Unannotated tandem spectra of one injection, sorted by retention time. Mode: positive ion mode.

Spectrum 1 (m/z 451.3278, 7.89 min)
main peaks (15-100%): 89.0592, 133.0856, 177.1124, 311.2964, 312.2989 | other peaks (0-15%): 97.1010, 98.9846, 113.1325, 131.0665, 175.0960, 178.1221, 183.1752, 265.1673, 267.2658, 313.3042

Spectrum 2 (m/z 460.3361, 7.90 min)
main peaks (15-100%): 133.0839, 311.2960 | other peaks (0-15%): 85.0998, 89.0610, 97.1025, 103.0398, 142.1666, 144.0724, 154.0469, 177.1133, 213.1181, 222.1480, 267.2707, 293.0741, 312.3011, 357.3242, 457.2517, 458.2780

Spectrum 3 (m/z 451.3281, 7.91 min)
main peaks (15-100%): 89.0600, 133.0855, 311.2967, 312.2997 | other peaks (0-15%): 85.0658, 87.0453, 97.1003, 155.1005, 177.1107, 183.1743, 199.1307, 227.1920, 255.2292, 267.2646, 311.1858, 311.2188, 313.2876, 313.3129

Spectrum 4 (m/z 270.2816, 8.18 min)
main peaks (15-100%): 270.2799 | other peaks (0-15%): 85.1050, 88.0709, 95.0844, 97.1007, 189.1147, 200.1300, 223.9444, 225.2292, 254.2511

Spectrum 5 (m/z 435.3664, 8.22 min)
main peaks (15-100%): 98.9843 | other peaks (0-15%): 98.9419, 109.0543, 116.9930, 153.1645, 191.1391, 193.0819, 210.9905, 213.0121, 223.2388, 247.0236, 267.1657, 268.1439, 279.1205, 283.2657, 338.7477, 419.3291, 433.2935

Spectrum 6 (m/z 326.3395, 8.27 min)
main peaks (15-100%): 88.0758, 119.0868, 149.1349, 157.1018, 165.1662, 284.3002, 297.2640, 324.3246

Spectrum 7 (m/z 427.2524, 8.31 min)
main peaks (15-100%): 109.1016, 127.1136, 393.3703 | other peaks (0-15%): 81.0674, 107.0894, 110.1010, 125.0974, 177.1159, 197.0138, 198.9884, 229.0075, 231.0290, 255.2283, 265.0670, 267.2678, 311.2997, 394.3716, 411.3410

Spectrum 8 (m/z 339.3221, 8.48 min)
main peaks (15-100%): 81.0708, 83.0889, 94.0725, 100.0744, 109.1032, 111.1179, 121.1032, 125.0956, 125.1324, 139.1151, 150.1356, 151.1511, 177.1626, 184.1702, 237.2230, 313.2815, 321.3221, 322.3247

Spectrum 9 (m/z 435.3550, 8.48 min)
main peaks (15-100%): 98.9843, 116.9965 | other peaks (0-15%): 80.9669, 99.0773, 135.1170, 139.0202, 141.1631, 180.0622, 197.0094, 199.9803, 214.2082, 227.2026, 267.1747, 283.2740, 285.1415, 395.7838, 433.2935, 433.3231

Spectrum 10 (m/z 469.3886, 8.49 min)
main peaks (15-100%): 467.3321, 469.3888 | other peaks (0-15%): 228.1977, 257.2942, 262.7929, 264.2675, 289.8591, 325.3058, 353.2156, 368.6972, 407.1964, 421.3558, 433.2918, 442.7947, 451.4010, 466.3887, 466.5371, 467.5350

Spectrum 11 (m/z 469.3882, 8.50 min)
main peaks (15-100%): 466.5409, 467.3356, 469.3856 | other peaks (0-15%): 97.0275, 115.0798, 191.1779, 223.1156, 265.2756, 317.6804, 389.3422, 411.8513, 423.1969, 437.0254, 462.4180, 466.3137, 467.2606, 467.4944, 467.5306

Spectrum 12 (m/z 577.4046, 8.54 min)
main peaks (15-100%): 117.0910, 227.2020 | other peaks (0-15%): 75.0476, 77.0624, 83.0888, 108.0873, 117.0520, 130.0863, 176.1385, 183.1732, 186.7962, 206.1386, 228.2069, 233.1770, 283.2708, 559.4457, 574.3906, 575.3693

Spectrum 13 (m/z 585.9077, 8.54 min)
main peaks (15-100%): 115.1154, 117.0907, 175.1333, 227.2005, 228.2078, 255.2286 | other peaks (0-15%): 95.0871, 101.0995, 117.0577, 133.0852, 173.1538, 183.1728, 189.1210, 199.1707, 283.2605, 311.3017, 583.4321, 585.9057

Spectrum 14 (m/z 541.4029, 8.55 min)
main peaks (15-100%): 541.4077 | other peaks (0-15%): 89.0595, 101.0650, 215.1252, 227.2069, 228.2028, 255.2351, 257.2509, 268.9773, 269.0196, 282.2767, 283.2805, 301.2209, 311.2940, 326.2766, 373.0998, 538.4312, 539.4002

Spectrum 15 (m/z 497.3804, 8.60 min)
main peaks (15-100%): 98.9838, 494.5626, 495.5702, 497.3798 | other peaks (0-15%): 81.0699, 98.1106, 171.1438, 199.1703, 209.1303, 221.2379, 265.1592, 267.1801, 283.1829, 303.8095, 337.2158, 435.3290, 452.4280, 454.3767

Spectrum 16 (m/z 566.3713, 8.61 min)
main peaks (15-100%): 97.0647, 117.0952, 282.2775, 283.2624, 309.3187, 311.3065, 563.9153, 566.3719 | other peaks (0-15%): 87.0598, 100.0871, 117.0555, 117.0741, 118.0965, 153.0503, 227.1854, 283.1710, 310.3064, 329.3248

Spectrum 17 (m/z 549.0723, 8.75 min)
main peaks (15-100%): 89.0579, 99.0822, 108.0865, 117.0904, 137.1096, 146.1137, 175.1341, 227.2004, 233.1776, 311.2976 | other peaks (0-15%): 115.0797, 119.0849, 255.2352, 277.1482, 291.2224, 349.2518, 430.3246, 547.3445

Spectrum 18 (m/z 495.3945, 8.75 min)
main peaks (15-100%): 98.9846, 267.1753 | other peaks (0-15%): 87.0433, 113.1316, 115.0711, 116.9942, 133.0876, 166.0892, 207.2075, 217.1144, 283.1716, 367.2267, 368.2729, 381.3162, 435.3598, 436.3593, 457.3480, 492.5296

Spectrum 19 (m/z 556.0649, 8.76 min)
main peaks (15-100%): 117.0909, 175.1339, 186.1264, 215.1487, 291.2166, 553.4092, 554.4102 | other peaks (0-15%): 81.0309, 118.0943, 157.1028, 177.1409, 187.1355, 221.1491, 227.2008, 228.2073, 233.1780, 244.1628, 535.5344

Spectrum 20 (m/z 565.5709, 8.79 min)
main peaks (15-100%): 117.0909, 227.2011, 267.1744, 281.2975, 282.2791, 283.2731, 310.3120, 565.5724 | other peaks (0-15%): 87.0418, 89.0602, 152.1524, 175.1450, 181.1472, 186.1235, 228.8210, 299.3103, 312.3017, 562.3530

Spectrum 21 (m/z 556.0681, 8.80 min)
main peaks (15-100%): 108.0865, 117.0930, 175.1343, 186.1246, 215.1438, 233.1751 | other peaks (0-15%): 115.0762, 137.1081, 146.1168, 195.8050, 221.1534, 227.2059, 234.1778, 244.1640, 273.1940, 389.2655, 553.4087, 554.4200

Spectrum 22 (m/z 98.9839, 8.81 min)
main peaks (15-100%): 98.9850 | other peaks (0-15%): 80.9747

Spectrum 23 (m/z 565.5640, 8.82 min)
main peaks (15-100%): 186.1252, 227.2032, 282.2810, 283.2648, 299.3064, 310.3135, 311.3112, 565.5702 | other peaks (0-15%): 81.0286, 117.0919, 281.2957, 284.2909, 309.3277, 312.2986, 327.3339, 491.4331, 562.3267, 563.3717

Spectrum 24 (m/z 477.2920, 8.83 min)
main peaks (15-100%): 98.9840, 435.3578 | other peaks (0-15%): 98.9508, 100.9888, 116.9947, 227.1978, 267.1719, 365.1714, 421.2361, 436.3644

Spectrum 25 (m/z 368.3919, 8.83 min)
main peaks (15-100%): 368.3869 | other peaks (0-15%): 117.0898, 144.1370, 171.1477, 183.1852, 200.1970, 214.2155, 231.2108, 256.2645, 278.0221, 302.2105, 366.3239

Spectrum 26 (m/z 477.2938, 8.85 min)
main peaks (15-100%): 98.9844 | other peaks (0-15%): 116.9965, 147.1195, 267.1712, 268.1793, 365.1806, 435.3612, 475.2776

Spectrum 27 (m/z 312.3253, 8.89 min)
main peaks (15-100%): 310.3146, 312.3298 | other peaks (0-15%): 81.0706, 125.1312, 225.0480, 270.2384, 294.2119

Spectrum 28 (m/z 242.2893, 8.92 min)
main peaks (15-100%): 85.1011, 134.8818, 186.2208, 240.3019

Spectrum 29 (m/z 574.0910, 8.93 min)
main peaks (15-100%): 81.0318, 87.0450, 108.0840, 117.0906, 118.0957, 137.1041, 166.1306, 175.1340, 186.1239, 204.1503, 215.1469, 233.1738, 273.1969, 291.2175, 311.2926, 571.4205, 572.4224 | other peaks (0-15%): 244.1520

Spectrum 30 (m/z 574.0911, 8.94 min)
main peaks (15-100%): 81.0323, 117.0906, 157.1042, 175.1351, 215.1426, 233.1762, 291.2150, 571.4084, 572.4271 | other peaks (0-15%): 99.0827, 146.1131, 173.1233, 186.1202, 204.1537, 259.8465, 349.2708, 367.3572, 505.3442

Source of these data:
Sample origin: Homo sapiens
Acquired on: maXis
Study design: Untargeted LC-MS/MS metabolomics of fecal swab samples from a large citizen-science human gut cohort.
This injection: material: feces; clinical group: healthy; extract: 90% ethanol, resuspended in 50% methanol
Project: AmericanGut3K dataset
